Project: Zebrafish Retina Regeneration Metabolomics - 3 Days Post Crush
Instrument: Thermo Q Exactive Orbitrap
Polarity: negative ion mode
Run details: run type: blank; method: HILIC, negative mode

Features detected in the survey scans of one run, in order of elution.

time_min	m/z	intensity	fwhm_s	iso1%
4.77	272.941	2.3e4	10	-
4.77	160.939	2.0e4	13	-
4.79	446.906	1.2e5	13	-
4.79	149.944	5.4e4	65	-
4.79	190.986	4.5e4	15	-
4.79	424.857	4.3e4	15	-
4.79	116.920	4.0e4	15	-
4.79	215.981	3.7e4	31	-
4.79	214.924	3.2e4	23	-
4.79	387.882	2.9e4	4	-
4.79	152.043	2.3e4	13	-
4.79	434.886	2.2e4	6	-
4.79	531.903	2.1e4	4	-
4.81	448.901	1.8e5	15	-
4.81	233.867	1.1e5	14	-
4.81	211.919	6.1e4	21	-
4.81	194.910	3.4e4	10	-
4.81	317.983	3.3e4	19	-
4.81	115.949	3.2e4	14	-
4.83	447.904	2.2e5	14	-
4.83	232.870	2.1e5	17	-
4.83	392.966	1.5e5	46	-
4.83	234.865	1.0e5	12	-
4.83	332.796	4.0e4	8	-
4.83	179.071	2.7e4	17	-
4.83	234.981	2.2e4	10	-
4.83	233.870	1.8e4	4	-
4.84	217.854	2.0e5	13	-
4.84	237.975	1.5e5	18	-
4.84	135.894	1.4e5	21	-
4.84	214.859	9.0e4	14	-
4.84	238.913	6.9e4	20	-
4.84	238.836	6.4e4	10	-
4.84	207.952	3.2e4	16	-
4.84	168.030	3.1e4	80	-
4.84	139.944	2.7e4	9	-
4.84	201.113	2.7e4	13	-
4.84	408.833	2.1e4	7	-
4.84	314.874	2.1e4	10	-
4.84	528.909	1.9e4	4	-
4.84	120.019	1.7e4	10	-
4.86	218.852	4.6e4	14	-
4.86	209.823	3.1e4	6	-
4.88	141.019	3.0e4	7	-
4.88	225.062	2.3e4	30	-
4.88	369.919	1.9e4	14	-
4.88	141.020	1.8e4	9	-
4.90	348.867	2.0e5	44	-
4.90	394.962	6.3e4	45	-
4.90	137.891	4.8e4	24	-
4.90	125.024	4.5e4	75	-
4.90	266.851	2.4e4	21	-
4.90	184.934	2.1e4	10	-
4.90	142.040	2.0e4	8	-
4.91	171.020	1.1e5	64	-
4.91	294.832	5.8e4	15	-
4.91	100.925	3.6e4	50	-
4.91	342.799	2.6e4	19	-
4.93	159.893	3.5e4	5	-
4.93	193.911	3.2e4	39	-
4.95	334.798	3.7e4	36	-
4.95	147.029	2.3e4	19	-
4.97	132.953	6.5e4	10	-
4.97	119.932	3.7e4	46	-
4.98	132.923	1.8e5	3	-
4.98	159.893	2.6e4	4	-
5.00	145.923	1.4e5	6	-
5.00	117.918	1.1e5	5	-
5.00	142.928	7.6e4	4	-
5.00	133.923	4.7e4	4	-
5.00	100.932	4.6e4	30	-
5.00	338.796	4.4e4	37	-
5.00	116.915	3.4e4	5	-
5.00	336.797	2.9e4	15	-
5.02	113.925	1.7e5	6	-
5.02	135.075	1.6e5	22	-
5.02	91.003	8.5e4	6	-
5.02	194.910	4.9e4	18	-
5.02	116.941	4.7e4	28	-
5.02	222.956	3.8e4	16	-
5.02	146.921	3.7e4	4	-
5.02	218.964	3.7e4	19	-
5.02	176.970	3.5e4	7	-
5.02	209.004	2.7e4	8	-
5.02	128.004	2.3e4	13	-
5.04	221.958	1.5e5	10	-
5.04	220.960	1.3e5	9	-
5.04	177.968	1.1e5	12	-
5.04	274.919	6.0e4	24	-
5.04	142.975	5.8e4	12	-
5.04	302.964	4.4e4	7	-
5.04	284.991	4.4e4	9	-
5.04	176.950	2.8e4	12	-
5.04	166.993	2.5e4	18	-
5.05	174.992	4.8e4	36	-
5.05	339.797	3.0e4	18	-
5.05	139.039	2.2e4	22	-
5.07	159.892	3.6e4	18	-
5.07	140.011	2.9e4	31	-
5.07	127.003	2.1e4	10	-
5.11	194.901	4.5e4	13	-
5.11	427.842	2.8e4	16	-
5.11	211.919	2.2e4	6	-
5.11	191.020	1.9e4	10	-
5.12	446.850	4.9e4	25	-
5.12	268.902	4.5e4	32	-
5.12	136.016	2.3e4	10	-
5.12	227.165	2.0e4	14	-
5.14	335.953	8.8e4	30	-
5.14	132.954	5.8e4	17	-
5.14	117.932	4.5e4	4	-
5.14	366.823	4.4e4	36	-
5.14	163.040	4.0e4	155	-
5.16	270.890	1.2e5	42	-
5.16	428.839	1.1e5	28	43
5.16	287.912	8.2e4	31	-
5.16	364.890	8.0e4	26	-
5.16	270.927	6.6e4	31	-
5.16	211.931	5.3e4	32	-
5.16	116.944	3.1e4	25	-
5.16	450.882	2.6e4	16	-
5.16	252.979	2.1e4	5	-
5.18	274.881	1.5e5	41	-
5.18	291.895	1.1e5	43	-
5.18	210.939	3.4e4	30	-
5.18	410.828	3.0e4	22	-
5.18	133.076	2.6e4	15	-
5.18	446.889	2.5e4	26	-
5.18	111.044	2.4e4	53	-
5.18	181.991	2.3e4	29	-
5.18	136.862	2.1e4	5	-
5.18	116.079	2.0e4	8	-
5.19	298.356	7.1e4	57	-
5.19	390.915	6.0e4	32	-
5.19	293.946	4.3e4	28	-
5.19	426.844	4.3e4	24	-
5.19	330.894	3.5e4	30	-
5.19	136.936	3.3e4	30	-
5.19	90.009	2.1e4	27	-
5.19	368.818	2.0e4	13	-
5.21	352.930	6.4e4	30	-
5.21	194.910	5.5e4	14	-
5.21	412.897	3.8e4	23	-
5.21	294.943	3.5e4	14	-
5.21	119.036	3.5e4	15	-
5.21	289.909	3.5e4	28	-
5.21	372.867	3.3e4	9	-
5.21	193.098	3.2e4	20	-
5.23	196.994	1.9e5	29	-
5.23	103.956	3.7e4	62	-
5.23	371.869	3.7e4	24	-
5.23	334.939	3.4e4	21	-
5.23	214.969	3.3e4	23	-
5.23	219.978	3.3e4	30	-
5.23	490.875	3.1e4	22	-
5.23	330.903	3.1e4	22	-
5.23	172.954	2.4e4	12	-
5.24	374.895	9.5e4	27	-
5.24	256.962	9.0e4	27	-
5.24	330.948	6.4e4	30	-
5.24	293.892	5.5e4	18	-
5.24	76.969	5.4e4	36	-
5.24	448.826	4.2e4	34	-
5.24	294.889	3.9e4	17	-
5.24	258.975	3.7e4	31	-
5.24	447.887	3.6e4	43	-
5.24	408.871	3.1e4	30	-
5.24	426.790	2.9e4	30	-
5.24	295.921	2.6e4	22	-
5.26	288.910	2.0e5	32	-
5.26	312.900	8.3e4	22	-
5.26	434.862	6.7e4	21	-
5.26	391.909	6.4e4	27	-
5.26	118.917	5.7e4	44	-
5.26	366.887	4.2e4	27	-
5.26	197.903	4.1e4	40	-
5.26	288.999	3.6e4	23	-
5.26	123.055	3.2e4	21	-
5.28	234.922	1.7e5	27	-
5.28	311.903	1.4e5	23	-
5.28	315.928	7.8e4	21	-
5.28	273.892	6.6e4	29	-
5.28	430.870	4.5e4	50	-
5.28	346.880	3.3e4	18	-
5.28	116.945	2.9e4	8	-
5.28	218.999	2.9e4	16	-
5.28	270.936	2.6e4	17	-
5.28	257.016	2.4e4	9	-
5.28	281.249	2.4e4	14	-
5.30	99.925	2.2e5	5	-
5.30	201.025	1.0e5	51	-
5.30	237.950	8.4e4	34	-
5.30	374.993	6.5e4	34	-
5.30	116.941	5.3e4	10	-
5.30	144.074	4.3e4	52	-
5.30	116.914	4.1e4	37	-
5.30	187.134	3.0e4	21	-
5.30	216.998	2.5e4	13	-
5.30	252.979	2.1e4	5	-
5.31	370.903	1.3e5	27	-
5.31	220.996	7.5e4	40	-
5.31	96.975	5.5e4	35	-
5.31	116.934	3.3e4	43	-
5.31	427.842	2.4e4	7	-
5.33	103.039	2.0e5	20	-
5.33	116.021	4.2e4	66	-
5.33	316.927	2.2e4	9	-
5.35	159.893	9.0e4	7	-
5.35	529.907	6.0e4	10	-
5.35	453.904	4.3e4	25	-
5.35	143.034	3.7e4	67	-
5.35	474.855	2.7e4	19	-
5.35	339.797	2.5e4	5	-
5.35	126.904	2.1e4	9	-
5.35	450.822	2.0e4	12	-
5.37	196.910	1.4e5	47	-
5.37	156.997	1.3e5	42	-
5.37	371.901	7.5e4	25	-
5.37	194.910	6.2e4	12	-
5.37	158.942	5.8e4	18	-
5.37	130.058	4.9e4	64	-
5.37	141.055	4.9e4	166	-
5.37	135.103	3.6e4	52	-
5.37	476.965	2.6e4	10	-
5.37	163.003	2.5e4	55	-
5.37	410.829	2.4e4	6	-
5.37	139.039	2.4e4	8	-
5.37	470.884	2.3e4	6	-
5.38	318.849	8.8e4	21	-
5.38	202.903	7.3e4	14	-
5.38	312.851	6.4e4	13	-
5.38	474.969	6.3e4	20	-
5.38	337.797	5.0e4	9	-
5.38	452.906	4.3e4	24	-
5.38	219.007	4.1e4	50	-
5.38	511.934	3.7e4	47	-
5.38	144.066	3.5e4	42	-
5.38	412.934	3.1e4	5	-
5.38	241.871	3.0e4	10	-
5.38	469.886	2.7e4	10	-
5.38	235.968	2.6e4	6	-
5.38	336.797	2.6e4	14	-
5.38	207.952	2.4e4	8	-
5.38	456.997	2.4e4	8	-
5.40	162.893	1.5e5	14	-
5.40	113.024	1.5e5	55	-
5.40	393.964	1.2e5	46	-
5.40	141.013	1.1e5	14	-
5.40	156.894	9.4e4	14	-
5.40	204.904	8.0e4	14	-
5.40	315.849	7.4e4	12	-
5.40	316.848	7.2e4	15	-
5.40	340.797	7.1e4	9	-
5.40	161.894	5.9e4	10	-
5.40	158.893	5.8e4	13	-
5.40	164.895	5.5e4	15	-
5.40	317.850	5.4e4	10	-
5.40	372.898	5.3e4	27	-
5.40	314.849	4.4e4	12	-
5.40	320.851	4.2e4	14	-
5.40	411.937	3.4e4	8	-
5.40	530.905	3.4e4	10	-
5.40	92.974	3.3e4	39	-
5.40	211.919	3.0e4	10	-
5.40	88.039	2.9e4	57	-
5.42	137.024	2.0e5	73	-
5.42	160.892	9.6e4	13	-
5.42	159.893	8.1e4	7	-
5.42	112.998	6.8e4	49	-
5.42	198.905	4.4e4	17	-
5.42	203.905	3.8e4	12	-
5.42	332.851	3.1e4	34	-
5.42	247.171	2.8e4	5	-
5.42	163.076	2.5e4	60	-
5.42	113.020	2.0e4	12	-
5.44	135.075	2.3e5	21	-
5.44	101.980	1.1e5	6	-
5.44	332.954	5.2e4	8	-
5.44	142.975	4.8e4	7	-
5.44	134.091	4.5e4	35	-
5.44	575.943	3.6e4	8	-
5.44	320.973	3.1e4	13	-
5.44	262.990	2.9e4	24	-
5.44	434.933	2.7e4	15	-
5.44	200.904	2.2e4	8	-
5.45	126.030	2.1e5	58	-
5.45	116.043	8.2e4	62	-
5.45	234.959	8.1e4	12	-
5.45	162.019	8.0e4	53	-
5.45	130.050	7.6e4	29	-
5.45	238.994	6.3e4	7	-
5.45	192.955	6.1e4	32	-
5.45	320.998	5.5e4	10	-
5.45	128.017	5.3e4	47	-
5.45	278.001	4.9e4	27	-
5.45	172.106	4.3e4	68	-
5.45	206.906	4.1e4	7	-
5.45	115.020	3.8e4	74	-
5.45	556.973	2.8e4	6	-
5.47	314.931	1.8e5	9	18
5.47	123.008	1.3e5	58	-
5.47	481.984	1.2e5	19	-
5.47	400.979	8.7e4	13	-
5.47	127.049	6.8e4	67	-
5.47	201.957	5.0e4	37	-
5.47	116.071	5.0e4	66	-
5.47	130.087	4.7e4	62	-
5.47	136.040	3.9e4	90	-
5.47	183.102	3.6e4	91	-
5.47	534.909	2.7e4	9	-
5.49	237.953	2.1e5	10	-
5.49	165.019	8.8e4	41	-
5.49	202.906	5.7e4	8	-
5.49	562.990	4.9e4	16	-
5.49	482.981	4.8e4	18	-
5.49	403.001	4.6e4	15	-
5.49	176.895	4.4e4	46	-
5.49	256.847	3.7e4	4	-
5.49	221.082	3.3e4	85	-
5.49	102.019	3.2e4	19	-
5.49	345.017	3.0e4	13	-
5.49	179.035	2.8e4	25	-
5.49	139.014	2.5e4	12	-
5.49	397.931	2.5e4	10	-
5.49	147.029	2.3e4	10	-
5.49	201.113	2.3e4	22	-
5.51	132.923	2.1e5	12	-
5.51	381.010	1.9e5	12	-
5.51	170.007	1.9e5	6	-
5.51	463.014	1.2e5	17	-
5.51	171.066	1.1e5	8	-
5.51	218.942	4.0e4	7	-
5.51	263.013	3.2e4	14	-
5.51	644.993	3.0e4	12	-
5.51	87.714	2.1e4	16	-
5.52	206.010	2.1e5	4	-
5.52	173.082	2.0e5	4	-
5.52	116.034	1.9e5	5	-
5.52	172.981	1.8e5	6	-
5.52	221.053	1.6e5	5	-
5.52	198.932	1.6e5	14	-
5.52	128.034	1.3e5	8	-
5.52	480.986	1.2e5	19	-
5.52	88.003	1.0e5	6	-
5.52	185.076	1.0e5	5	-
5.52	248.072	6.4e4	4	-
5.52	112.003	5.9e4	104	-
5.52	563.987	5.4e4	15	-
5.52	280.935	4.5e4	5	-
5.52	158.090	4.1e4	49	-
5.52	252.011	4.0e4	6	-
5.52	92.033	3.9e4	13	-
5.52	334.014	3.4e4	4	-
5.52	102.027	3.3e4	52	-
5.54	140.997	6.8e4	9	-
5.54	141.032	6.6e4	9	-
5.54	141.026	4.2e4	15	-
5.54	147.962	3.7e4	22	-
5.54	162.086	3.2e4	29	-
5.54	223.014	3.0e4	7	-
5.54	134.024	2.5e4	31	-
5.56	336.965	1.6e5	32	-
5.56	174.002	1.2e5	9	-
5.56	500.917	8.0e4	19	-
5.56	251.149	2.2e4	23	-
5.58	418.968	1.3e5	19	-
5.58	118.969	1.1e5	36	-
5.58	500.972	6.7e4	15	-
5.58	148.970	5.9e4	20	-
5.58	276.944	4.6e4	36	-
5.58	280.979	4.3e4	17	-
5.58	362.983	4.0e4	15	-
5.58	578.895	3.4e4	17	-
5.58	560.939	2.8e4	14	-
5.58	139.039	2.7e4	9	-
5.59	99.005	1.9e5	7	-
5.59	140.998	7.0e4	17	-
5.59	140.999	6.6e4	14	-
5.61	440.950	1.2e5	14	-
5.61	104.024	1.1e5	4	-
5.61	582.921	6.1e4	13	-
5.61	256.958	4.1e4	28	-
5.61	181.009	2.6e4	9	-
5.63	522.954	8.6e4	12	-
5.63	545.017	6.8e4	6	-
5.63	122.021	6.4e4	9	-
5.63	797.044	5.2e4	4	-
5.63	181.071	4.9e4	10	-
5.63	582.975	4.3e4	14	-
5.63	664.924	3.5e4	13	-
5.63	134.046	2.7e4	67	-
5.63	166.993	2.6e4	21	-
5.63	157.061	2.5e4	23	-
5.63	645.991	2.4e4	9	-
5.63	169.011	1.8e4	8	-
5.65	715.041	1.8e5	5	-
5.65	373.011	1.7e5	10	-
5.65	127.996	1.4e5	14	-
5.65	82.002	1.3e5	10	-
5.65	455.015	1.2e5	6	-
